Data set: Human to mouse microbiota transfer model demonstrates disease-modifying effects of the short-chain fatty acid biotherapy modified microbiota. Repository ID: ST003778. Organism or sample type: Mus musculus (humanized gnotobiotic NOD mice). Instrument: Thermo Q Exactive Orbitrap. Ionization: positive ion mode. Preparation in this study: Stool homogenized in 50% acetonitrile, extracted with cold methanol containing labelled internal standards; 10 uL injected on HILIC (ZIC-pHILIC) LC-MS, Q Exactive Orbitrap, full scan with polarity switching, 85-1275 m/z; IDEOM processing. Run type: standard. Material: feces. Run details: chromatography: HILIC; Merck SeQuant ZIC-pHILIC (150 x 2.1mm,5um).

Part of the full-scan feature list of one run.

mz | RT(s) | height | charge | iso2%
159.1130 | 1174 | 8.4e4 | - | -
274.9106 | 1175 | 1.1e5 | - | -
302.5655 | 1176 | 1.5e5 | - | -
86.0965 | 1176 | 7.6e4 | - | -
359.7352 | 1177 | 1.3e5 | - | -
326.2812 | 1177 | 8.3e4 | - | -
410.8250 | 1178 | 1.3e5 | - | -
129.0661 | 1178 | 8.7e4 | - | -
270.0833 | 1178 | 7.6e4 | - | -
212.0570 | 1179 | 1.8e5 | - | -
462.8509 | 1179 | 8.5e4 | - | -
111.0395 | 1180 | 8.2e4 | - | -
340.3283 | 1181 | 2.7e5 | - | -
212.1293 | 1181 | 2.4e5 | - | -
340.2036 | 1181 | 2.1e5 | 2 | -
274.9330 | 1181 | 1.2e5 | - | -
184.9207 | 1181 | 1.1e5 | - | -
453.2586 | 1181 | 8.6e4 | - | -
226.9370 | 1181 | 1.6e5 | - | -
453.4498 | 1181 | 8.5e4 | - | -
318.9004 | 1182 | 1.2e5 | - | -
212.1762 | 1182 | 8.5e4 | - | -
180.1034 | 1182 | 7.6e4 | - | -
404.8090 | 1183 | 1.0e5 | - | -
679.5723 | 1183 | 8.4e4 | - | -
139.0125 | 1184 | 7.8e4 | - | -
576.7448 | 1184 | 7.6e4 | - | -
300.7067 | 1185 | 1.7e5 | - | -
257.1003 | 1185 | 1.0e5 | - | -
239.1494 | 1185 | 9.3e4 | - | -
349.7672 | 1186 | 2.9e5 | - | -
340.7182 | 1186 | 1.4e5 | - | -
340.0977 | 1186 | 8.5e4 | - | -
510.7696 | 1186 | 8.1e4 | - | -
613.4163 | 1187 | 8.7e4 | - | -
250.1889 | 1187 | 8.4e4 | - | -
128.9490 | 1187 | 7.6e4 | - | -
308.8863 | 1188 | 2.4e5 | - | -
292.9089 | 1188 | 1.3e5 | - | -
296.9184 | 1188 | 9.6e4 | - | -
92.0707 | 1188 | 7.5e4 | - | -
362.2416 | 1189 | 1.1e5 | - | -
212.1235 | 1189 | 8.8e4 | - | -
462.8509 | 1190 | 9.8e4 | - | -
344.2274 | 1190 | 9.6e4 | - | -
342.2658 | 1192 | 1.5e5 | - | -
340.4282 | 1192 | 8.0e4 | - | -
168.9466 | 1194 | 3.5e5 | - | -
374.8578 | 1194 | 1.6e5 | - | -
167.1072 | 1194 | 7.8e4 | - | -
218.8960 | 1197 | 2.2e5 | - | -
340.3159 | 1197 | 1.8e5 | - | -
212.1230 | 1197 | 1.4e5 | - | -
453.2372 | 1197 | 8.1e4 | - | -
227.1388 | 1197 | 7.7e4 | - | -
100.1121 | 1198 | 2.7e5 | - | -
357.2833 | 1198 | 8.8e4 | - | -
396.2188 | 1198 | 8.0e4 | - | -
311.1858 | 1198 | 7.3e4 | - | -
212.1356 | 1199 | 1.4e5 | - | -
372.2502 | 1199 | 1.4e5 | - | -
359.7359 | 1199 | 1.0e5 | - | -
352.8765 | 1199 | 9.5e4 | - | -
326.8843 | 1200 | 1.4e5 | - | -
340.0935 | 1200 | 8.5e4 | - | -
212.0126 | 1200 | 8.2e4 | - | -
188.9420 | 1200 | 7.4e4 | - | -
340.8049 | 1201 | 1.5e5 | - | -
343.8963 | 1201 | 9.0e4 | - | -
130.0502 | 1202 | 1.9e5 | - | -
252.1589 | 1204 | 1.0e5 | - | -
209.0692 | 1204 | 8.8e4 | - | -
332.2583 | 1204 | 8.0e4 | - | -
340.2943 | 1205 | 2.4e5 | - | -
290.9057 | 1205 | 8.5e4 | - | -
250.8925 | 1205 | 7.9e4 | - | -
340.3031 | 1206 | 3.6e5 | - | -
340.1922 | 1206 | 2.8e5 | - | -
115.1232 | 1206 | 2.8e5 | - | -
212.1348 | 1206 | 2.2e5 | - | -
462.3502 | 1206 | 1.7e5 | - | -
252.0488 | 1206 | 1.4e5 | - | -
299.7133 | 1206 | 1.0e5 | - | -
227.1392 | 1206 | 9.9e4 | - | -
128.9489 | 1206 | 7.4e4 | - | -
212.0680 | 1206 | 1.6e5 | - | -
273.8984 | 1206 | 8.0e4 | - | -
454.3812 | 1206 | 7.6e4 | - | -
147.1131 | 1206 | 7.3e4 | - | -
186.1244 | 1207 | 8.5e4 | - | -
512.7678 | 1207 | 7.7e4 | - | -
362.8225 | 1207 | 7.5e4 | - | -
340.2039 | 1208 | 1.9e5 | - | -
340.1797 | 1208 | 1.3e5 | - | -
333.1469 | 1208 | 1.2e5 | - | -
453.2916 | 1208 | 9.5e4 | - | -
413.2884 | 1209 | 2.5e5 | - | -
114.0552 | 1209 | 1.1e5 | - | -
215.9495 | 1209 | 7.9e4 | - | -
123.0441 | 1209 | 7.4e4 | - | -
209.1027 | 1209 | 7.3e4 | - | -
212.1232 | 1210 | 1.2e5 | - | -
474.8058 | 1210 | 1.0e5 | - | -
574.7521 | 1210 | 8.8e4 | - | -
302.8994 | 1210 | 8.8e4 | - | -
454.8484 | 1212 | 7.6e4 | - | -
476.7976 | 1213 | 1.1e5 | - | -
208.9915 | 1213 | 7.3e4 | - | -
118.0501 | 1214 | 1.1e5 | - | -
334.8660 | 1214 | 1.1e5 | - | -
235.1181 | 1215 | 1.3e5 | - | -
340.6933 | 1215 | 9.3e4 | - | -
340.7184 | 1216 | 1.5e5 | - | -
453.2783 | 1216 | 1.5e5 | - | -
246.1341 | 1216 | 7.8e4 | - | -
332.2584 | 1217 | 8.3e4 | - | -
212.0789 | 1218 | 2.1e5 | - | -
344.9554 | 1218 | 8.4e4 | - | -
340.4251 | 1218 | 7.8e4 | - | -
186.9446 | 1220 | 3.1e5 | - | -
178.9035 | 1221 | 1.9e5 | - | -
165.0677 | 1221 | 8.4e4 | - | -
368.8417 | 1222 | 1.9e5 | - | -
257.1002 | 1222 | 8.3e4 | - | -
212.1764 | 1223 | 8.4e4 | - | -
256.1769 | 1223 | 7.8e4 | - | -
158.1181 | 1223 | 7.4e4 | - | -
434.8132 | 1224 | 1.6e5 | - | -
127.0868 | 1224 | 8.6e4 | - | -
386.8527 | 1226 | 7.5e4 | - | -
576.7457 | 1227 | 8.4e4 | - | -
203.0533 | 1228 | 7.5e4 | - | -
251.0547 | 1229 | 9.9e4 | - | -
320.8800 | 1229 | 9.4e4 | - | -
242.9134 | 1229 | 7.8e4 | - | -
321.9140 | 1229 | 7.5e4 | - | -
148.0396 | 1230 | 1.4e5 | - | -
212.1123 | 1230 | 2.0e5 | - | -
340.8047 | 1230 | 1.2e5 | - | -
212.0565 | 1231 | 1.1e5 | - | -
340.1932 | 1232 | 2.8e5 | 2 | -
212.0630 | 1232 | 2.5e5 | - | -
340.7184 | 1232 | 1.4e5 | - | -
227.1397 | 1232 | 1.0e5 | - | -
212.1229 | 1232 | 9.9e4 | - | -
310.2011 | 1232 | 8.1e4 | - | -
227.1526 | 1232 | 8.0e4 | - | -
120.9725 | 1233 | 2.3e5 | - | -
338.8362 | 1235 | 1.2e5 | - | -
160.1812 | 1235 | 1.1e5 | - | -
299.7129 | 1235 | 8.5e4 | - | -
359.2348 | 1237 | 2.9e5 | - | -
203.9562 | 1237 | 2.2e5 | - | -
370.8324 | 1237 | 7.7e4 | - | -
100.1119 | 1239 | 2.4e5 | - | -
88.0757 | 1240 | 1.5e5 | - | -
158.1182 | 1240 | 8.1e4 | - | -
121.0399 | 1240 | 7.5e4 | - | -
249.1580 | 1241 | 7.4e4 | - | -
129.0661 | 1241 | 7.3e4 | - | -
239.1066 | 1242 | 2.2e5 | - | -
166.0649 | 1242 | 9.0e4 | - | -
212.0789 | 1243 | 1.9e5 | - | -
122.0065 | 1244 | 3.4e5 | - | -
212.0681 | 1244 | 1.6e5 | - | -
412.8300 | 1244 | 7.9e4 | - | -
136.9502 | 1245 | 3.1e5 | - | -
307.2132 | 1245 | 1.3e5 | - | -
180.9402 | 1245 | 9.3e4 | - | -
175.1447 | 1246 | 2.1e5 | - | -
105.1105 | 1246 | 9.4e4 | - | -
340.3401 | 1247 | 1.6e5 | - | -
395.2161 | 1248 | 3.2e5 | - | -
340.2942 | 1248 | 1.4e5 | - | -
103.1231 | 1248 | 9.6e4 | - | -
124.0410 | 1249 | 2.9e5 | - | -
342.8607 | 1249 | 9.7e4 | - | -
100.1120 | 1254 | 2.5e5 | - | -
303.9031 | 1255 | 1.7e5 | - | -
203.1510 | 1255 | 8.7e4 | - | -
404.8088 | 1256 | 8.1e4 | - | -
362.2416 | 1257 | 1.2e5 | 2 | -
212.0679 | 1257 | 1.0e5 | - | -
168.0695 | 1257 | 8.1e4 | - | -
302.8693 | 1258 | 3.4e5 | - | -
227.1391 | 1260 | 9.2e4 | - | -
140.0215 | 1261 | 2.2e5 | - | -
302.5655 | 1261 | 7.8e4 | - | -
126.0552 | 1263 | 9.7e4 | - | -
273.8985 | 1263 | 8.4e4 | - | -
321.9144 | 1263 | 7.8e4 | - | -
340.1801 | 1264 | 1.1e5 | - | -
340.8289 | 1264 | 8.6e4 | - | -
472.3785 | 1269 | 7.7e4 | - | -
322.9929 | 1271 | 1.2e5 | - | -
462.8508 | 1271 | 7.7e4 | - | -
359.7349 | 1272 | 1.2e5 | - | -
95.0605 | 1272 | 8.2e4 | - | -
362.7436 | 1273 | 8.0e4 | - | -
100.1119 | 1274 | 2.5e5 | - | -
